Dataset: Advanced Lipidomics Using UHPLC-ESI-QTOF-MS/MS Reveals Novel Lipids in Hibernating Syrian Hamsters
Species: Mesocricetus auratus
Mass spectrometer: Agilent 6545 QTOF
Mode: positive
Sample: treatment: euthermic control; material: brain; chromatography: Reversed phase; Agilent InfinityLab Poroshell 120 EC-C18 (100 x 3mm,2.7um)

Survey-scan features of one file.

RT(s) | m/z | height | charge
1040 | 214.012 | 6.7e2 | -
1040 | 267.054 | 5.4e2 | -
1041 | 270.967 | 6.1e2 | -
1041 | 533.977 | 5.6e2 | -
1042 | 116.107 | 8.3e2 | -
1043 | 449.034 | 7.8e2 | -
1043 | 989.921 | 6.8e2 | -
1043 | 613.476 | 6.4e2 | -
1043 | 355.033 | 5.8e2 | -
1043 | 565.966 | 5.5e2 | -
1043 | 343.131 | 5.5e2 | -
1044 | 465.030 | 8.1e2 | -
1044 | 440.358 | 6.3e2 | -
1044 | 184.134 | 6.1e2 | -
1044 | 506.959 | 5.8e2 | -
1044 | 525.015 | 5.7e2 | -
1045 | 361.366 | 5.9e2 | -
1045 | 737.541 | 5.6e2 | -
1045 | 558.433 | 5.3e2 | -
1046 | 689.522 | 6.9e2 | -
1046 | 990.925 | 6.0e2 | -
1046 | 270.997 | 5.6e2 | -
1047 | 703.538 | 6.3e2 | -
1047 | 383.028 | 6.0e2 | -
1047 | 484.384 | 5.7e2 | -
1047 | 320.294 | 5.6e2 | -
1048 | 421.361 | 1.2e3 | -
1048 | 162.113 | 5.6e2 | -
1049 | 464.994 | 1.9e3 | -
1049 | 226.990 | 1.4e3 | -
1049 | 285.030 | 1.1e3 | -
1049 | 400.345 | 1.1e3 | -
1050 | 128.125 | 1.4e3 | -
1050 | 154.142 | 8.0e2 | -
1050 | 923.882 | 6.4e2 | -
1050 | 550.988 | 5.4e2 | -
1051 | 318.279 | 8.5e2 | -
1051 | 436.385 | 6.1e2 | -
1051 | 273.184 | 6.0e2 | -
1052 | 253.002 | 6.0e2 | -
1052 | 705.015 | 5.7e2 | -
1052 | 396.960 | 5.3e2 | -
1052 | 372.346 | 5.3e2 | -
1053 | 284.179 | 5.5e2 | -
1053 | 484.411 | 5.4e2 | -
1054 | 110.084 | 1.1e3 | -
1054 | 415.273 | 7.0e2 | -
1054 | 123.092 | 5.5e2 | -
1055 | 124.112 | 5.0e3 | -
1055 | 356.333 | 9.4e2 | -
1055 | 477.368 | 7.4e2 | -
1055 | 604.980 | 5.8e2 | -
1055 | 341.397 | 5.7e2 | -
1055 | 553.529 | 5.6e2 | -
1056 | 157.170 | 2.2e3 | -
1056 | 184.133 | 6.4e2 | -
1056 | 297.986 | 6.4e2 | -
1057 | 337.180 | 7.6e2 | -
1057 | 439.147 | 6.0e2 | -
1058 | 338.255 | 7.4e2 | -
1058 | 558.440 | 5.8e2 | -
1058 | 444.309 | 5.6e2 | -
1059 | 850.988 | 5.4e2 | -
1060 | 169.134 | 1.0e3 | -
1060 | 364.342 | 8.7e2 | -
1060 | 676.984 | 7.2e2 | -
1060 | 283.012 | 6.7e2 | -
1060 | 221.117 | 6.4e2 | -
1060 | 361.223 | 6.3e2 | -
1060 | 300.289 | 5.7e2 | -
1060 | 267.053 | 5.3e2 | -
1061 | 251.185 | 6.1e2 | -
1061 | 823.748 | 5.3e2 | -
1062 | 228.196 | 6.0e2 | -
1062 | 358.368 | 5.5e2 | -
1063 | 419.275 | 9.3e2 | -
1064 | 151.122 | 5.7e2 | -
1064 | 571.430 | 5.5e2 | -
1064 | 826.961 | 5.4e2 | -
1065 | 393.007 | 8.4e2 | -
1065 | 101.060 | 6.6e2 | -
1065 | 528.409 | 5.6e2 | -
1066 | 270.967 | 6.4e2 | -
1066 | 528.435 | 5.4e2 | -
1067 | 269.035 | 2.8e3 | -
1067 | 716.551 | 7.3e2 | -
1067 | 586.463 | 6.3e2 | -
1067 | 393.297 | 5.9e2 | -
1067 | 165.138 | 5.5e2 | -
1069 | 187.032 | 6.5e2 | -
1070 | 199.187 | 7.0e2 | -
1070 | 936.894 | 7.0e2 | -
1070 | 284.180 | 5.7e2 | -
1070 | 979.929 | 5.7e2 | -
1070 | 142.158 | 5.6e2 | -
1072 | 117.147 | 7.7e2 | -
1072 | 329.018 | 5.4e2 | -
1073 | 351.194 | 6.1e2 | -
1073 | 226.184 | 5.3e2 | -
1074 | 465.331 | 6.6e2 | -
1074 | 177.014 | 6.4e2 | -
1074 | 122.097 | 6.3e2 | -
1074 | 227.216 | 6.0e2 | -
1074 | 199.144 | 5.4e2 | -
1075 | 977.922 | 1.5e3 | 1
1075 | 465.388 | 8.0e2 | -
1075 | 623.013 | 6.2e2 | -
1076 | 728.949 | 5.7e2 | -
1076 | 144.102 | 5.6e2 | -
1077 | 546.997 | 2.6e3 | -
1077 | 323.007 | 2.0e3 | -
1077 | 670.988 | 1.3e3 | -
1077 | 629.000 | 1.2e3 | -
1077 | 575.028 | 1.0e3 | -
1077 | 184.979 | 9.7e2 | -
1077 | 366.996 | 9.2e2 | -
1077 | 477.030 | 7.3e2 | -
1077 | 810.971 | 5.9e2 | -
1078 | 433.005 | 3.1e3 | -
1078 | 448.999 | 2.9e3 | -
1078 | 531.002 | 2.6e3 | -
1078 | 515.007 | 2.6e3 | -
1078 | 351.002 | 2.3e3 | -
1078 | 405.010 | 2.0e3 | -
1078 | 654.993 | 2.0e3 | -
1078 | 556.996 | 1.8e3 | -
1078 | 572.990 | 1.7e3 | -
1078 | 752.991 | 1.6e3 | -
1078 | 638.999 | 1.4e3 | -
1078 | 588.985 | 1.2e3 | -
1078 | 736.996 | 1.2e3 | -
1078 | 365.105 | 8.0e2 | -
1078 | 487.013 | 7.0e2 | -
1078 | 794.977 | 6.9e2 | -
1078 | 721.006 | 6.4e2 | -
1078 | 781.021 | 6.0e2 | -
1078 | 559.033 | 5.6e2 | -
1078 | 778.982 | 5.4e2 | -
1079 | 228.983 | 3.0e3 | -
1079 | 392.990 | 1.9e3 | -
1079 | 474.992 | 9.2e2 | -
1079 | 696.981 | 7.7e2 | -
1080 | 188.969 | 1.7e3 | -
1080 | 242.978 | 1.4e3 | -
1080 | 352.974 | 1.2e3 | -
1080 | 434.978 | 1.1e3 | -
1080 | 270.972 | 7.0e2 | -
1080 | 214.982 | 6.8e2 | -
1080 | 490.986 | 5.9e2 | -
1080 | 364.995 | 5.3e2 | -
1081 | 103.955 | 2.0e3 | -
1081 | 105.954 | 1.0e3 | -
1081 | 872.638 | 7.3e2 | -
1081 | 328.929 | 5.8e2 | -
1081 | 412.904 | 5.8e2 | -
1081 | 179.036 | 5.6e2 | -
1082 | 844.606 | 2.8e3 | 1
1082 | 818.590 | 1.8e3 | 1
1082 | 248.897 | 1.6e3 | -
1082 | 306.853 | 1.5e3 | -
1082 | 206.910 | 1.2e3 | -
1082 | 164.958 | 1.0e3 | -
1082 | 330.901 | 8.8e2 | -
1082 | 395.410 | 7.3e2 | -
1082 | 166.958 | 6.9e2 | -
1082 | 246.924 | 6.5e2 | -
1082 | 218.929 | 5.3e2 | -
1083 | 108.904 | 4.5e3 | -
1083 | 106.905 | 3.9e3 | -
1083 | 215.223 | 1.9e3 | -
1083 | 203.223 | 1.3e3 | -
1083 | 149.931 | 8.1e2 | -
1083 | 147.931 | 8.0e2 | -
1083 | 158.166 | 7.4e2 | -
1083 | 290.886 | 6.9e2 | -
1083 | 790.561 | 6.9e2 | -
1083 | 160.181 | 6.3e2 | -
1083 | 217.203 | 5.7e2 | -
1083 | 414.877 | 5.5e2 | -
1083 | 197.128 | 5.4e2 | -
1084 | 146.165 | 9.8e2 | -
1084 | 129.139 | 7.7e2 | -
1085 | 227.223 | 1.2e3 | -
1087 | 760.585 | 1.8e3 | -
1087 | 722.509 | 1.3e3 | -
1087 | 102.055 | 5.5e2 | -
1087 | 115.094 | 5.4e2 | -
1093 | 760.585 | 2.5e3 | -
1093 | 130.050 | 6.8e2 | -
1094 | 123.055 | 5.6e2 | -
1096 | 155.975 | 7.3e2 | -
1098 | 157.975 | 9.5e2 | -
1099 | 132.077 | 8.3e2 | -
1103 | 114.111 | 6.8e2 | -
1105 | 157.108 | 4.7e3 | -
1105 | 104.107 | 2.7e3 | -
1105 | 760.584 | 8.4e2 | -
1105 | 543.344 | 6.8e2 | -
1106 | 110.071 | 1.3e3 | -
1110 | 109.102 | 6.3e2 | -
